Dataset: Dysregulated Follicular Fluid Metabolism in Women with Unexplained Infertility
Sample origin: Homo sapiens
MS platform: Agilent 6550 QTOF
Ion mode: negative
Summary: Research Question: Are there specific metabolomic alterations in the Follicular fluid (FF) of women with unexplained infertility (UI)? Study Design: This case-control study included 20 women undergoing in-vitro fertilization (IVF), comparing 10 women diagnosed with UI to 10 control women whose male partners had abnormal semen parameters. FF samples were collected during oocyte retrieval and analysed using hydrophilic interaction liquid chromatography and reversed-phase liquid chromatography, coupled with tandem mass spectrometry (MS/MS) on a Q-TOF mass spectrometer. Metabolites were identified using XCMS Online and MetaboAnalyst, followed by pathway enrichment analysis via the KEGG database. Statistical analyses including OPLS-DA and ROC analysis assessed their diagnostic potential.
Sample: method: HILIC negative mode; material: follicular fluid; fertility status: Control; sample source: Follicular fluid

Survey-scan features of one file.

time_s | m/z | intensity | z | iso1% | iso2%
1017 | 793.0019 | 9.7e2 | - | - | -
1017 | 775.0131 | 9.6e2 | - | - | -
1017 | 917.0218 | 9.6e2 | - | - | -
1017 | 843.0186 | 9.5e2 | - | - | -
1017 | 801.0055 | 9.4e2 | - | - | -
1017 | 849.0211 | 9.3e2 | - | - | -
1017 | 877.0143 | 9.1e2 | - | - | -
1017 | 895.0267 | 9.1e2 | - | - | -
1017 | 867.0239 | 9.0e2 | - | - | -
1017 | 725.0149 | 9.0e2 | - | - | -
1017 | 809.0079 | 8.8e2 | - | - | -
1017 | 885.0245 | 8.8e2 | - | - | -
1017 | 813.0171 | 8.8e2 | - | - | -
1017 | 741.0093 | 8.6e2 | - | - | -
1017 | 465.5592 | 8.3e2 | - | - | -
1017 | 781.0155 | 8.3e2 | - | - | -
1017 | 739.0063 | 8.2e2 | - | - | -
1017 | 757.0042 | 7.9e2 | - | - | -
1017 | 395.0913 | 7.9e2 | - | - | -
1017 | 728.9947 | 7.8e2 | - | - | -
1017 | 699.0086 | 7.7e2 | - | - | -
1017 | 437.0654 | 7.6e2 | - | - | -
1017 | 767.0116 | 7.5e2 | - | - | -
1017 | 715.0146 | 7.4e2 | - | - | -
1017 | 777.0134 | 7.3e2 | - | - | -
1017 | 419.1157 | 6.9e2 | - | - | -
1017 | 629.0045 | 6.9e2 | - | - | -
1017 | 713.0033 | 6.9e2 | - | - | -
1017 | 689.0063 | 6.7e2 | - | - | -
1017 | 785.0177 | 6.6e2 | - | - | -
1017 | 672.9986 | 6.4e2 | - | - | -
1017 | 549.0027 | 6.3e2 | - | - | -
1017 | 721.0011 | 5.9e2 | - | - | -
1017 | 398.2232 | 5.6e2 | - | - | -
1020 | 869.0207 | 1.1e3 | - | - | -
1020 | 450.0597 | 1.1e3 | - | - | -
1020 | 831.0237 | 1.0e3 | - | - | -
1020 | 913.0128 | 9.8e2 | - | - | -
1020 | 891.0244 | 9.8e2 | - | - | -
1020 | 807.0078 | 9.8e2 | - | - | -
1020 | 845.0172 | 9.5e2 | - | - | -
1020 | 805.0059 | 9.4e2 | - | - | -
1020 | 823.0074 | 9.3e2 | - | - | -
1020 | 717.0141 | 9.1e2 | - | - | -
1020 | 755.0042 | 8.6e2 | - | - | -
1020 | 787.0111 | 8.6e2 | - | - | -
1020 | 765.0122 | 8.4e2 | - | - | -
1020 | 753.0051 | 8.1e2 | - | - | -
1020 | 661.0017 | 8.0e2 | - | - | -
1020 | 821.0213 | 7.9e2 | - | - | -
1020 | 690.9997 | 7.9e2 | - | - | -
1020 | 789.0162 | 7.9e2 | - | - | -
1020 | 707.0045 | 7.7e2 | - | - | -
1020 | 663.0109 | 7.5e2 | - | - | -
1020 | 116.9918 | 7.4e2 | - | - | -
1020 | 684.9968 | 7.1e2 | - | - | -
1020 | 681.0014 | 6.5e2 | - | - | -
1020 | 474.1596 | 6.2e2 | - | - | -
1020 | 619.0124 | 6.1e2 | - | - | -
1020 | 568.9962 | 6.1e2 | - | - | -
1020 | 488.1571 | 5.2e2 | - | - | -
1023 | 844.6245 | 1.3e3 | - | - | -
1023 | 236.0986 | 1.3e3 | - | - | -
1023 | 635.0222 | 1.0e3 | - | - | -
1023 | 443.0857 | 9.4e2 | - | - | -
1023 | 516.0390 | 9.0e2 | - | - | -
1023 | 695.0016 | 8.5e2 | - | - | -
1023 | 431.1120 | 8.5e2 | - | - | -
1023 | 735.0081 | 7.7e2 | - | - | -
1023 | 558.1875 | 7.7e2 | - | - | -
1023 | 637.0125 | 7.5e2 | - | - | -
1023 | 759.0066 | 7.2e2 | - | - | -
1023 | 474.2076 | 6.2e2 | - | - | -
1023 | 587.0022 | 5.7e2 | - | - | -
1023 | 369.0910 | 5.4e2 | - | - | -
1023 | 818.1286 | 5.4e2 | - | - | -
1025 | 451.0625 | 1.6e3 | - | - | -
1025 | 236.0954 | 1.2e3 | - | - | -
1025 | 716.5843 | 6.9e2 | - | - | -
1025 | 501.1692 | 6.7e2 | - | - | -
1028 | 835.6254 | 1.4e3 | 1 | 56 | 44
1028 | 649.0477 | 1.2e3 | - | - | -
1028 | 353.1346 | 1.2e3 | - | - | -
1028 | 361.0937 | 1.1e3 | - | - | -
1028 | 442.5618 | 9.1e2 | - | - | -
1028 | 461.1562 | 8.5e2 | - | - | -
1028 | 157.8581 | 7.8e2 | - | - | -
1028 | 356.9911 | 7.3e2 | - | - | -
1028 | 485.2703 | 6.6e2 | - | - | -
1031 | 402.1263 | 1.4e3 | - | - | -
1031 | 656.5616 | 1.2e3 | - | - | -
1031 | 316.0529 | 1.2e3 | - | - | -
1031 | 291.0225 | 1.1e3 | - | - | -
1031 | 441.2412 | 9.7e2 | - | - | -
1031 | 251.0306 | 9.6e2 | - | - | -
1031 | 489.1502 | 8.9e2 | - | - | -
1031 | 670.5753 | 8.7e2 | - | - | -
1031 | 425.2460 | 8.6e2 | - | - | -
1031 | 502.1970 | 8.1e2 | - | - | -
1031 | 154.8639 | 7.8e2 | - | - | -
